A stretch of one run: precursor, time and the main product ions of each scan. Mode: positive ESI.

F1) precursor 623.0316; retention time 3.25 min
289.9453:68, 291.9382:46, 329.9568:43, 331.9532:103, 351.9602:81, 393.9723:209, 395.9595:41, 413.9747:134, 415.9720:141, 455.9875:196, 457.9803:55, 475.9918:217, 477.9893:389, 540.0063:951, 541.0071:128, 558.0167:357, 559.0208:40, 623.0324:1000

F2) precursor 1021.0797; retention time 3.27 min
181.0111:57, 199.0225:279, 274.9962:47, 305.0066:66, 307.0066:114, 309.0051:41, 323.0203:59, 325.0092:75, 345.0027:854, 346.0029:117, 346.9972:498, 347.9989:45, 348.9996:62, 521.0338:1000, 522.0387:255, 523.0309:651, 524.0290:151, 525.0300:111

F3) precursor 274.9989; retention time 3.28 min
109.0629:92, 115.0553:130, 118.0624:166, 119.0741:127, 127.0170:76, 145.0567:70, 146.0615:97, 149.0417:88, 151.0661:250, 164.0254:291, 165.0678:1000, 166.0267:234, 166.0710:237, 177.0430:107, 257.9634:89, 257.9969:497, 258.9991:78, 259.9900:351

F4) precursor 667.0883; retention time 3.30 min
175.1107:35, 203.1169:91, 207.1017:35, 255.1198:43, 276.0929:70, 301.1200:85, 311.1696:148, 312.1851:54, 329.1836:224, 330.1869:38, 342.1388:33, 354.0895:58, 477.9921:33, 539.9805:38, 621.8870:50, 622.0308:1000, 622.9692:44, 623.0151:129

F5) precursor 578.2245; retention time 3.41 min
148.0046:1000, 165.0691:136, 241.0060:97, 259.1677:95, 274.9992:455, 275.9978:94, 276.9917:222, 277.1759:235, 305.0112:121, 366.1659:414, 382.0973:148, 384.1768:341, 385.1901:136, 400.1232:98, 402.1771:126, 402.2840:109, 404.1399:94, 453.2126:188

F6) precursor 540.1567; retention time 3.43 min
126.0196:27, 151.0773:29, 169.0885:30, 196.0663:25, 197.0825:1000, 198.0829:102, 205.1633:20, 219.1053:22, 276.1291:23, 277.0378:102

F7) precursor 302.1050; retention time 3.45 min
121.0660:96, 135.0811:1000, 136.0831:102, 149.0966:711, 150.1015:101, 151.1111:48, 177.0973:54, 199.1236:51, 210.0895:80, 212.0967:66, 214.1110:45, 227.0888:120, 227.1176:238, 228.1048:60, 240.0891:95, 241.1020:92, 255.1140:372, 256.1044:146

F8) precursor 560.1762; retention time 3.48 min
148.0043:372, 177.1288:165, 178.1331:25, 191.1471:34, 217.1231:51, 219.0849:40, 219.1385:1000, 220.1406:149, 366.1306:307, 367.1364:56

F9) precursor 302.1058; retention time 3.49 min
105.0694:93, 107.0860:140, 131.0870:90, 134.0828:65, 135.0802:1000, 136.0863:120, 149.0224:89, 149.0975:693, 165.0622:77, 177.0921:249, 184.1121:67, 211.0949:69, 241.0801:78, 241.1058:88, 255.1176:243, 256.0933:94, 257.1310:84, 284.0737:65

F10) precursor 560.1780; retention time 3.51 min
126.0238:64, 135.0764:35, 148.0051:403, 175.1015:23, 177.1307:135, 178.1334:24, 191.1459:54, 217.1228:187, 218.1164:42, 219.1387:1000, 220.1413:181, 227.1392:24, 241.1242:26, 245.1537:34, 366.1311:250, 367.1333:73, 368.1309:46, 386.1308:46

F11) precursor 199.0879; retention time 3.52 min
115.0526:57, 116.0508:62, 117.0739:35, 127.0593:47, 129.0569:37, 143.0747:113, 144.0831:387, 145.0453:32, 145.0728:52, 154.0622:165, 155.0632:77, 156.0692:129, 171.0589:30, 171.0928:271, 172.0905:31, 184.0642:343, 185.0693:76, 199.0878:1000

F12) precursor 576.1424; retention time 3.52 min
126.0233:220, 148.0012:331, 181.1562:137, 184.0731:150, 204.0994:236, 255.1933:292, 275.0010:128, 306.1738:172, 382.0944:563, 383.0944:125, 384.0961:180, 384.1299:163, 384.1873:199, 400.1127:1000, 401.1092:247, 402.1287:206, 418.1221:230, 423.1448:146

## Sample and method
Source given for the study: animalia
Mass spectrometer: maXis
Preparation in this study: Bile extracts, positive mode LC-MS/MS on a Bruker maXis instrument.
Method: positive mode LC-MS/MS, maXis
Material: bile
Title: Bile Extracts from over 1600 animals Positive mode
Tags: Bile Acids, Animals, Bile Salts
